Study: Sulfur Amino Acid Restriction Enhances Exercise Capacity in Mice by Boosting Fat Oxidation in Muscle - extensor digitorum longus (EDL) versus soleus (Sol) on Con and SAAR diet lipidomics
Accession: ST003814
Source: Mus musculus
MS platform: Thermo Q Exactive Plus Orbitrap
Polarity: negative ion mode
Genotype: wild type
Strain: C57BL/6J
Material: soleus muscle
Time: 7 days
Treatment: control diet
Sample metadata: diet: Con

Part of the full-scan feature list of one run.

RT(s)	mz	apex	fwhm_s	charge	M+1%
655	263.129	2.3e4	98	-	-
657	431.113	1.0e5	8	-	-
657	281.176	8.3e4	10	-	-
657	789.635	6.1e4	8	-	-
657	227.093	6.0e4	111	-	-
657	430.114	5.8e4	14	-	-
657	427.115	5.4e4	13	-	-
657	432.114	5.2e4	10	-	-
657	431.229	4.9e4	8	-	-
657	387.203	4.4e4	10	-	-
657	289.034	4.4e4	26	-	-
657	223.886	3.0e4	7	-	-
657	875.583	2.6e4	30	-	-
657	357.156	2.5e4	70	-	-
657	473.239	2.2e4	13	-	-
657	367.286	2.0e4	18	-	-
657	341.234	2.0e4	18	-	-
657	286.001	1.9e4	17	-	-
658	451.416	4.9e4	8	-	-
658	945.573	4.7e4	13	1	58
658	427.307	3.8e4	57	-	-
658	429.113	3.5e4	11	-	-
658	267.124	3.4e4	16	-	-
659	896.566	1.2e5	16	1	41
659	256.822	6.5e4	66	-	-
659	277.181	4.7e4	58	-	-
659	435.115	4.6e4	10	-	-
659	692.960	3.4e4	40	-	-
659	553.374	3.3e4	10	-	-
659	314.221	3.2e4	4	-	-
659	331.177	3.1e4	51	-	-
659	379.156	2.9e4	105	-	-
659	461.239	2.9e4	17	-	-
659	267.197	2.4e4	63	-	-
661	216.880	8.0e4	105	-	-
661	490.148	3.0e4	13	-	-
661	407.293	2.0e4	20	-	-
662	880.571	5.7e4	10	1	45
662	553.484	3.1e4	16	-	-
662	330.252	2.9e4	6	-	-
662	874.580	2.4e4	14	-	-
664	551.338	1.7e5	16	1	38
664	459.327	8.3e4	16	1	41
664	268.237	3.6e4	11	-	-
664	351.291	2.9e4	13	-	-
664	315.181	2.6e4	61	-	-
664	651.299	2.5e4	9	-	-
664	836.509	2.3e4	29	-	-
664	383.168	2.3e4	16	-	-
664	817.541	2.2e4	43	-	-
664	260.816	2.1e4	57	-	-
665	554.313	1.5e5	10	1	45
665	341.270	1.1e5	11	1	24
665	527.293	7.6e4	11	1	44
665	761.591	5.5e4	14	-	-
665	237.150	2.3e4	13	-	-
665	435.384	2.2e4	10	-	-
665	284.130	2.0e4	11	-	-
665	313.202	1.4e4	9	-	-
667	437.208	3.2e4	107	-	-
667	898.576	2.9e4	21	-	-
667	490.302	2.6e4	54	-	-
667	301.826	2.1e4	50	-	-
667	843.635	2.0e4	60	-	-
667	293.249	1.7e4	9	-	-
667	786.640	1.6e4	6	-	-
668	263.853	6.0e4	61	-	-
668	457.368	3.3e4	6	-	-
668	449.254	2.7e4	7	-	-
668	479.356	2.6e4	30	-	-
668	341.206	2.6e4	33	-	-
668	763.259	2.5e4	26	-	-
668	872.567	2.4e4	7	-	-
668	215.165	2.2e4	61	-	-
668	823.623	2.0e4	31	-	-
668	232.925	1.8e4	6	-	-
669	345.282	8.8e4	9	-	-
669	385.186	4.8e4	10	-	-
669	626.272	4.5e4	9	-	-
669	838.524	2.8e4	16	-	-
669	388.156	2.6e4	59	-	-
669	366.226	2.5e4	9	-	-
669	580.396	2.5e4	57	-	-
669	817.583	2.4e4	60	-	-
669	343.213	2.0e4	10	-	-
669	287.150	1.9e4	19	-	-
669	498.171	1.6e4	14	-	-
671	442.090	1.1e5	10	-	-
671	444.087	9.8e4	10	1	26
671	981.860	9.5e4	10	1	67
671	445.256	8.0e4	9	-	-
671	527.258	5.2e4	10	-	-
671	466.369	4.4e4	9	-	-
671	469.029	4.4e4	60	-	-
671	794.498	4.1e4	10	-	-
671	758.972	3.8e4	27	-	-
671	225.150	3.3e4	63	-	-
671	638.441	3.0e4	10	-	-
671	362.982	3.0e4	61	-	-
671	537.489	2.9e4	11	-	-
